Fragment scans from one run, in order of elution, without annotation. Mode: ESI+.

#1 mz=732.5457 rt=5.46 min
(732.549 100) (117.089 38) (184.073 20) (407.298 17) (157.120 16) (118.098 15) (133.093 15) (637.175 15) (483.349 15) (730.553 15) (291.215 14) (468.727 14) (715.521 14) (604.300 14) (714.068 14) (103.074 13) (465.335 13) (703.991 13) (131.068 13) (182.782 13) (283.269 13) (290.132 13)

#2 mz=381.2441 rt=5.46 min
(381.246 100) (324.196 11) (363.314 10) (360.341 10) (320.290 9) (322.296 9) (322.119 8) (164.070 8) (119.938 7) (313.208 7) (317.997 7) (339.318 7) (357.173 7) (262.059 6) (345.152 6) (111.056 6) (122.002 6) (186.138 6) (159.113 6) (195.037 6) (208.218 6) (363.147 6)

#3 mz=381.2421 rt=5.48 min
(381.241 100) (85.102 16) (370.027 11) (320.299 11) (159.055 10) (379.202 10) (195.124 9) (322.311 9) (294.179 8) (338.717 8) (210.081 8) (135.076 7) (206.992 7) (133.062 7) (207.177 7) (153.130 6) (311.124 6) (131.054 6) (181.112 6) (278.940 6) (322.255 6) (357.931 6)

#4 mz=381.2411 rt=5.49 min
(381.240 100) (242.144 10) (121.100 9) (151.084 8) (312.009 8) (379.740 7) (313.208 7) (334.185 6) (261.215 6) (331.190 6) (177.012 6) (228.926 6) (239.149 6) (343.048 6) (131.087 5) (139.148 5) (271.222 5) (334.215 5) (208.024 5) (359.074 5) (360.875 5) (301.090 4)

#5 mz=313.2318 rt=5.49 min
(313.236 100) (293.219 21) (149.058 14) (233.189 10) (300.088 10) (223.064 10) (113.079 9) (136.930 9) (95.087 8) (187.110 8) (93.040 8) (135.117 8) (173.088 8) (221.036 8) (292.960 8) (297.247 8) (101.060 7) (241.215 7) (147.118 7) (268.268 7) (270.280 7) (181.154 6)

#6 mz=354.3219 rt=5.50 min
(331.302 100) (354.319 42) (332.304 27) (313.297 11) (147.086 11) (95.015 9) (314.295 9) (77.009 9) (349.307 6) (352.243 6) (190.066 6) (101.058 5) (350.322 5) (321.748 5) (332.751 5) (119.054 4) (133.086 4) (230.146 4) (298.069 4) (131.078 4) (167.182 4) (297.068 4)

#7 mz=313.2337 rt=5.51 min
(313.232 100) (149.059 25) (268.266 21) (270.280 15) (311.257 11) (106.893 9) (131.089 9) (196.969 8) (271.274 8) (272.795 8) (133.067 7) (86.100 7) (149.096 7) (311.362 7) (208.925 7) (153.128 6) (147.087 6) (168.074 6) (135.117 5) (277.215 5) (305.072 5) (105.030 5)

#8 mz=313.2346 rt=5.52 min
(313.235 100) (149.059 28) (311.254 10) (247.086 9) (309.038 7) (99.115 6) (167.146 6) (123.122 6) (212.075 6) (213.033 6) (253.220 6) (279.238 5) (263.022 5) (296.260 5) (241.961 5) (290.014 5) (125.098 5) (177.167 5) (270.269 5) (199.109 4) (274.146 4) (239.243 4)

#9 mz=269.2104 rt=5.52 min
(131.004 100) (136.969 93) (214.137 90) (119.080 83) (151.979 83) (251.199 83) (212.142 80) (221.164 80) (235.115 80) (240.239 80) (254.132 67) (120.999 60) (136.927 60) (244.902 57) (266.973 53)

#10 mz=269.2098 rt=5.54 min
(136.928 100) (211.222 97) (205.007 86) (181.120 81) (213.141 76) (85.038 73) (134.976 73) (229.128 73) (151.867 70) (171.000 68) (185.849 68) (191.027 68) (95.088 65) (124.069 65) (243.028 65) (259.152 59) (222.156 57) (223.016 54) (247.045 54) (251.235 54) (251.192 49)

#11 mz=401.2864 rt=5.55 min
(401.289 100) (296.289 27) (399.306 19) (399.255 9) (297.302 6) (173.088 5) (366.993 5) (150.065 5) (255.163 4) (361.434 4) (115.052 4) (325.270 4) (128.021 4) (130.150 4) (171.099 4) (202.089 4) (296.222 4) (196.166 3) (331.857 3) (335.094 3) (366.903 3) (382.168 3)

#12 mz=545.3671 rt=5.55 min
(545.368 100) (298.345 27) (543.309 6) (140.994 6) (81.035 5) (367.924 5) (525.168 5) (161.000 5) (497.237 5) (310.076 4) (509.007 4) (519.161 4) (122.887 4) (411.978 4) (471.102 4) (394.982 4) (416.017 4) (543.208 4) (502.013 4) (503.336 4) (523.396 4) (543.376 4)

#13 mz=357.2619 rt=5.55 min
(357.262 100) (355.274 14) (296.292 14) (332.310 12) (355.322 9) (323.237 7) (290.988 5) (310.986 5) (349.747 5) (350.314 5) (149.100 4) (202.091 4) (276.022 4) (340.335 4) (135.105 4) (338.690 4) (75.026 4) (146.027 4) (312.078 4) (355.234 4) (95.086 4) (334.316 4)

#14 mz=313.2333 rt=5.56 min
(313.233 100) (149.058 10) (149.023 3) (268.237 2) (265.091 2) (144.966 1) (295.255 1) (153.159 1) (230.081 1) (230.137 1) (183.175 1) (221.076 1) (299.997 1) (289.048 1) (291.207 1) (303.061 1) (310.101 1) (127.102 1) (184.122 1) (154.012 1) (121.099 1) (251.192 1)

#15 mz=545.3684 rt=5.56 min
(545.364 100) (298.349 18) (296.329 8) (503.326 7) (155.103 4) (297.178 4) (344.077 4) (154.987 3) (514.181 3) (428.939 3) (456.013 3) (325.215 3) (498.280 3) (510.054 3) (514.493 3) (192.946 3) (232.146 3) (117.096 2) (130.158 2) (370.295 2) (433.047 2) (450.061 2)

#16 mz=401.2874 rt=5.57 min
(401.288 100) (296.296 60) (399.308 52) (297.296 15) (211.146 12) (358.138 11) (221.154 10) (327.859 10) (387.285 10) (109.103 9) (152.037 9) (378.003 9) (95.017 9) (321.187 8) (175.181 8) (325.226 8) (212.134 8) (226.216 8) (249.977 8) (134.933 7) (172.861 7) (381.261 7)

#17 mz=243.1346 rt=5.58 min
(243.136 100) (219.060 5) (204.155 5) (200.078 4) (191.104 4) (123.046 4) (230.960 4) (241.080 3) (156.974 3) (221.008 3) (221.984 3) (227.197 3) (228.106 3) (113.093 3)

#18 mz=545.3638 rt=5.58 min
(545.364 100) (298.344 54) (296.333 7) (291.019 7) (493.703 7) (365.139 6) (465.004 6) (463.136 6) (481.188 6) (519.969 6) (224.139 5) (542.306 5) (149.057 5) (214.244 5) (346.327 5) (499.245 5) (509.042 5) (127.090 5) (359.301 5) (382.867 5) (443.253 5) (529.369 4)

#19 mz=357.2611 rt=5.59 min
(357.262 100) (296.293 11) (314.288 8) (355.288 7) (332.315 6) (355.321 6) (333.300 4) (276.137 3) (339.230 3) (97.110 2) (86.098 2) (122.112 2) (297.295 2) (107.058 2) (331.293 2) (340.305 2) (209.052 2) (355.656 2) (100.126 2) (355.118 2) (339.298 2) (350.326 2)

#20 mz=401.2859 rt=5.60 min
(401.288 100) (399.309 13) (297.297 6) (296.290 5) (222.144 3) (399.145 3) (313.978 3) (163.083 2) (311.272 2) (312.312 2) (331.210 2) (269.036 2) (136.009 2) (161.138 2) (320.295 2) (371.212 2) (184.997 2) (138.064 2) (170.987 2) (159.963 2) (306.015 2) (351.260 2)

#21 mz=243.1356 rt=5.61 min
(243.135 100) (85.101 14) (112.054 7) (136.039 6) (195.025 5) (209.090 5) (240.018 5) (97.064 4) (134.994 4) (211.104 4) (81.079 4) (117.998 4) (207.033 3) (230.087 3)

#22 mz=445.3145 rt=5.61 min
(445.313 100) (443.328 21) (419.182 7) (80.057 6) (404.767 5) (430.738 4) (344.321 4) (442.182 4) (175.065 4) (221.107 4) (341.253 4) (416.205 4) (417.806 3) (231.916 3) (365.196 3) (442.829 3) (287.135 3) (330.997 3) (76.993 3) (114.137 3) (220.023 3) (429.125 3)

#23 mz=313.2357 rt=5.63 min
(313.234 100) (149.062 16) (311.258 10) (105.035 6) (295.197 4) (227.029 4) (268.263 4) (227.205 4) (305.285 3) (230.200 3) (271.282 3) (295.225 3) (96.018 3) (139.954 3) (150.991 3) (275.263 3) (99.043 3) (145.093 3) (155.075 3) (301.023 3) (137.135 2) (292.732 2)

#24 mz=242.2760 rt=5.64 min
(207.148 100) (93.071 76) (102.949 71) (152.997 68) (137.097 45)

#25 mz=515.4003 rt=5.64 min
(515.393 100) (467.156 13) (513.309 13) (144.076 12) (474.812 11) (247.752 11) (151.114 10) (212.957 10) (337.154 10) (397.303 10) (169.083 9) (457.351 9) (111.096 9) (249.182 9) (226.097 8) (293.864 8) (444.205 8) (261.109 8) (289.131 8) (337.240 8) (342.230 8) (380.273 8)

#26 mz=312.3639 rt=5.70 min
(312.363 100) (270.275 8) (268.262 6) (147.154 3) (143.008 3) (309.943 3) (188.024 3) (77.038 3) (167.084 3) (125.101 2) (135.079 2) (169.116 2) (196.068 2) (219.268 2) (295.240 2) (145.100 2) (167.145 2) (295.211 2) (219.008 2) (105.071 2) (204.016 2) (184.801 2)

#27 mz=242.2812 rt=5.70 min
(242.283 100) (85.102 12) (135.050 8) (135.117 8) (205.160 7) (115.006 6) (165.165 6) (169.063 6) (201.018 5) (128.112 5) (172.954 5) (156.988 4) (223.206 4)

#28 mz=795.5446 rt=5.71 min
(795.545 100) (792.604 3) (538.515 2) (793.615 1) (539.540 1) (436.213 1) (793.539 1) (184.069 1) (437.185 1) (573.250 1) (793.661 1) (714.553 1) (776.568 1) (531.192 1) (793.414 1) (199.068 1) (637.052 1) (751.643 1) (231.030 1) (749.012 1) (791.589 1) (792.936 1)

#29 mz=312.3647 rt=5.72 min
(312.362 100) (149.059 9) (301.194 5) (225.855 4) (295.235 4) (234.107 4) (310.213 4) (197.008 3) (268.260 3) (141.128 3) (77.005 3) (124.034 3) (137.074 3) (281.099 3) (113.026 3) (157.100 3) (105.033 3) (249.222 3) (137.099 2) (191.019 2) (209.028 2) (295.287 2)

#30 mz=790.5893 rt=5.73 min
(790.586 100) (788.867 18) (117.090 17) (788.927 14) (115.073 13) (292.233 13) (475.202 10) (773.579 10) (131.066 10) (291.218 9) (233.170 9) (588.426 9) (175.130 9) (744.367 9) (770.529 9) (101.099 8) (473.499 8) (530.036 8) (772.533 8) (773.513 8) (582.982 8) (787.665 8)

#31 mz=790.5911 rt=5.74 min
(790.592 100) (117.092 50) (175.135 48) (184.073 29) (774.561 25) (233.173 23) (773.588 21) (115.075 16) (176.138 14) (788.913 13) (788.875 12) (312.074 10) (327.139 10) (788.529 10) (255.163 9) (336.138 9) (600.416 9) (149.023 8) (180.105 8) (181.122 8) (293.143 8) (303.796 8)

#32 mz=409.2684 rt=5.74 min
(409.268 100) (298.317 11) (239.149 11) (339.224 10) (371.154 9) (359.258 9) (387.999 8) (249.040 8) (257.052 8) (74.978 8) (129.021 7) (179.013 7) (323.190 7) (150.029 7) (389.177 6) (217.084 6) (241.148 6) (336.923 6) (156.999 6) (175.133 6) (227.051 5) (344.994 5)

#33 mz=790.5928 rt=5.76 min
(790.590 100) (117.093 24) (233.170 14) (184.076 12) (175.132 11) (773.577 11) (788.908 9) (774.556 9) (787.670 8) (581.427 5) (679.082 5) (384.225 5) (726.025 5) (349.266 5) (677.030 5) (651.824 5) (788.947 5) (564.902 4) (775.548 4) (788.580 4) (706.906 4) (732.431 4)

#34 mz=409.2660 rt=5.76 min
(409.266 100) (407.259 10) (195.120 10) (406.716 10) (264.204 8) (178.952 8) (329.199 8) (93.069 8) (205.036 8) (83.087 7) (114.953 7) (95.083 7) (199.073 7) (254.106 7) (161.092 6) (117.092 6) (294.310 6) (391.342 6) (348.009 6) (82.025 5) (373.153 5) (406.256 5)

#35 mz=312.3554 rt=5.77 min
(149.060 100) (297.235 80) (291.147 74) (168.980 71) (233.192 69) (290.000 67) (97.105 61) (204.092 61) (243.977 59) (215.184 55) (310.348 55) (91.052 53) (157.102 53) (289.686 47) (270.276 45) (251.081 43) (125.087 41) (217.074 41) (220.083 41) (271.144 41) (277.219 41) (246.996 39)

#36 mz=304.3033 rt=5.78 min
(304.302 100) (212.235 31) (91.056 25) (109.101 13) (302.307 13) (285.236 8) (259.043 8) (215.129 8) (181.092 8) (228.970 7) (173.029 6) (278.988 6) (182.940 5) (227.063 5) (246.965 5) (169.063 5) (171.017 5) (212.128 5)

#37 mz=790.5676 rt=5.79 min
(788.894 100) (184.074 90) (233.177 66) (773.598 55) (349.255 48) (385.242 45) (530.344 45) (537.247 43) (227.029 40) (691.491 40) (177.160 35) (186.089 35) (277.001 35) (299.289 35) (322.266 35) (531.653 35) (788.836 35) (85.101 34) (463.284 34) (600.846 34) (437.325 33) (787.680 33)

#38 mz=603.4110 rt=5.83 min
(289.175 100) (233.084 85) (601.363 75) (99.012 67) (600.500 65) (600.297 63) (600.574 62) (152.988 58) (269.021 58) (241.138 56) (395.316 56) (504.547 56) (578.538 52) (599.895 52) (266.993 50) (273.003 50) (227.238 48) (375.220 48) (547.367 48) (564.812 48) (585.066 48) (260.157 46)

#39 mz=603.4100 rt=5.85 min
(603.417 100) (565.060 9) (600.240 6) (288.041 6) (383.261 6) (547.308 6) (573.160 5) (326.873 5) (343.196 5) (347.225 5) (397.711 5) (224.042 4) (454.979 4) (276.159 4) (261.066 4) (601.464 4) (601.835 4) (258.987 4) (491.148 4) (600.422 4) (202.135 4) (288.922 4)

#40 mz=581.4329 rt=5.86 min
(579.669 100) (578.664 99) (101.098 19) (215.163 17) (298.346 15) (578.565 15) (326.379 15) (143.163 14) (99.082 11) (133.087 10) (500.844 10) (577.859 10) (89.062 10) (239.170 9) (493.406 9) (225.224 8) (311.949 8) (327.373 8) (421.168 8) (367.232 8) (405.162 8) (535.110 8)

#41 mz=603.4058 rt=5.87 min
(603.411 100) (601.496 12) (168.107 11) (561.366 10) (589.839 10) (359.228 8) (542.047 8) (600.382 7) (523.063 7) (272.188 7) (429.256 7) (467.217 7) (505.146 6) (101.074 6) (277.178 6) (583.465 6) (133.085 6) (403.931 6) (271.046 6) (277.089 6) (355.057 6) (477.212 6)

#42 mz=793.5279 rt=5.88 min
(793.529 100) (508.183 7) (750.959 7) (380.775 7) (555.461 6) (435.734 5) (739.262 5) (493.031 5) (116.993 5) (341.075 5) (466.188 5) (526.996 5) (115.074 4) (263.049 4) (748.484 4) (283.251 4) (789.601 4) (790.581 4) (790.907 4) (121.101 4) (348.091 4) (522.825 4)

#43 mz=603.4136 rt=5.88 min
(128.087 100) (133.097 92) (185.078 61) (276.042 61) (415.253 59) (218.117 57) (135.079 55) (345.024 55) (235.131 53) (240.235 53) (324.162 51) (501.034 51) (564.195 51) (580.188 51) (316.979 49) (561.162 49) (562.365 49) (599.372 49) (125.059 47) (117.091 45) (495.244 45) (190.948 43)

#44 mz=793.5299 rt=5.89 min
(793.531 100) (789.900 7) (790.586 6) (249.071 5) (678.504 5) (387.264 4) (620.462 4) (97.011 4) (161.127 4) (526.771 4) (557.320 4) (295.138 4) (299.749 4) (365.030 4) (412.155 4) (448.010 4) (566.027 4) (791.091 4) (572.004 4) (101.097 4) (607.100 4) (371.164 3)

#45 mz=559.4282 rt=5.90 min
(242.288 100) (439.229 92) (175.133 85) (375.197 70) (557.750 66) (144.077 64) (283.013 64) (503.052 64) (151.116 62) (238.216 60) (190.073 58) (231.070 58) (543.431 57) (117.087 55) (420.186 55) (475.279 55) (493.144 55) (479.400 53) (551.991 53) (123.005 51) (517.559 51) (283.232 49)

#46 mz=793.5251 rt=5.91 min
(793.533 100) (751.690 7) (675.653 5) (115.115 5) (350.241 5) (303.143 4) (748.622 4) (733.376 4) (753.085 4) (757.570 4) (789.897 4) (145.121 4) (788.789 4) (283.009 4) (791.531 4) (81.034 3) (243.124 3) (533.867 3) (791.314 3) (687.940 3) (689.527 3) (405.331 3)

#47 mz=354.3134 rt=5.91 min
(331.303 100) (313.290 28) (117.075 24) (332.306 23) (349.314 16) (77.005 15) (135.084 9) (333.303 9) (99.063 9) (331.263 9) (131.089 8) (95.031 8) (129.072 8) (149.105 7) (221.148 7) (89.045 6) (147.085 6) (296.294 6) (166.094 6) (93.039 5) (95.017 5) (262.283 5)

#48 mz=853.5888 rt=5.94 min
(853.587 100) (851.536 19) (401.689 14) (562.558 12) (327.059 11) (225.104 10) (243.297 10) (593.242 10) (764.984 10) (117.090 10) (575.249 10) (156.076 9) (458.037 9) (791.526 9) (392.151 9) (401.228 9) (606.334 9) (86.098 8) (239.117 8) (543.426 8) (95.014 8) (101.070 8)

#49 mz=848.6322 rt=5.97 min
(848.628 100) (117.093 26) (331.212 22) (692.719 21) (175.129 19) (677.115 13) (277.163 11) (687.578 10) (471.051 10) (234.931 9) (88.051 9) (189.109 9) (184.070 9) (785.087 9) (842.665 9) (285.146 9) (306.128 9) (807.021 9) (687.370 8) (718.262 8) (751.532 8) (214.022 7)

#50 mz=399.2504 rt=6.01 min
(299.163 100) (199.072 80) (399.255 59) (101.096 56) (296.293 24) (297.297 21) (397.240 18) (331.213 15) (397.293 11) (219.178 10) (397.324 10) (271.926 9) (322.332 9) (101.071 8) (200.083 8) (301.167 8) (220.143 8) (183.821 7) (315.134 7) (359.111 7) (133.968 6) (148.041 6)

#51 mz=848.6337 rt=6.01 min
(848.625 100) (175.134 50) (117.088 39) (540.296 20) (327.231 19) (771.469 17) (273.190 16) (184.070 16) (737.491 16) (603.271 15) (203.116 13) (273.033 13) (359.272 13) (524.377 13) (233.178 12) (573.079 12) (711.188 12) (368.293 12) (803.329 12) (822.408 12) (271.257 11) (465.223 11)

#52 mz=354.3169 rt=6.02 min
(331.303 100) (354.317 55) (332.306 34) (313.293 29) (131.089 13) (147.083 13) (93.037 13) (349.315 13) (314.293 12) (117.076 12) (95.018 11) (313.203 10) (77.006 9) (296.294 9) (145.110 8) (107.054 8) (125.134 6) (350.287 5) (349.226 5) (331.220 5) (81.018 5)

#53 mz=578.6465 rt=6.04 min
(575.286 100) (575.326 90) (115.071 88) (576.408 83) (483.133 81) (340.133 78) (575.396 78) (299.354 76) (575.425 76) (192.041 73) (221.142 73) (269.074 71) (422.036 71) (471.270 71) (541.047 71) (359.247 63) (518.510 63) (411.758 61) (127.072 59) (242.293 59) (131.063 56) (406.179 56)

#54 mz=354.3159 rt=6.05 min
(331.302 100) (354.319 55) (332.307 37) (313.290 34) (77.006 16) (131.089 13) (147.086 13) (117.071 12) (349.311 12) (79.023 11) (95.016 9) (314.289 8) (75.029 7) (113.077 7) (89.038 7) (296.285 7) (143.093 7) (81.072 6) (288.026 6) (93.036 5) (313.205 5) (125.131 5)

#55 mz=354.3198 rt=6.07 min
(331.303 100) (354.319 65) (332.303 29) (313.290 27) (117.072 18) (131.088 16) (314.289 16) (349.314 14) (93.038 10) (95.018 10) (331.265 7) (329.282 6) (125.132 5) (135.083 4) (75.025 4)

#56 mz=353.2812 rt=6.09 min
(331.303 100) (313.292 28) (332.302 20) (131.088 14) (147.081 13) (331.260 12) (95.017 9) (75.027 8) (349.309 8) (93.043 8) (107.050 8) (117.074 8) (113.081 7) (293.219 6) (293.185 6) (77.008 6) (314.296 6) (203.103 5) (145.106 5) (123.121 5) (191.150 5) (79.022 5)

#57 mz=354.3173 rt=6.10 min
(331.302 100) (354.318 65) (332.305 25) (313.294 20) (349.311 15) (117.072 13) (95.016 12) (314.290 11) (333.295 8) (131.086 7) (93.037 7) (331.257 7) (153.094 6) (77.005 6) (276.738 5) (295.280 4)

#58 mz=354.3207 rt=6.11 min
(331.304 100) (354.319 71) (332.300 19) (313.292 19) (349.315 17) (77.006 12) (331.259 11) (147.083 10) (95.017 10) (93.036 8) (333.310 8) (75.028 7) (131.087 7) (117.073 6) (350.318 5) (149.100 5) (296.300 5) (161.099 4) (97.102 4) (313.205 4) (89.042 4)

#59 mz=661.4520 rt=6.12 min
(661.453 100) (523.461 12) (453.333 8) (659.584 8) (177.053 8) (339.063 7) (189.977 7) (329.686 7) (137.007 6) (497.175 6) (652.282 6) (195.033 6) (255.241 6) (323.140 6) (500.841 6) (329.052 6) (621.981 6) (201.044 5) (602.284 5) (349.223 5) (640.003 5) (646.454 5)

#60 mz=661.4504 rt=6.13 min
(661.451 100) (125.134 5) (386.071 5) (616.820 5) (241.156 4) (368.261 4) (504.230 4) (629.514 4) (85.034 4) (173.015 4) (277.014 4) (380.778 4) (525.501 4) (99.081 4) (620.355 4) (385.368 4) (626.497 4) (642.507 4) (440.160 3) (615.108 3) (133.097 3) (330.158 3)

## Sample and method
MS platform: impact
Sample: run type: blank; method: C18 reverse phase, ESI positive, Maxis Impact HD
Study: Malawi Legume Study
Tags: Stool, metabolomics
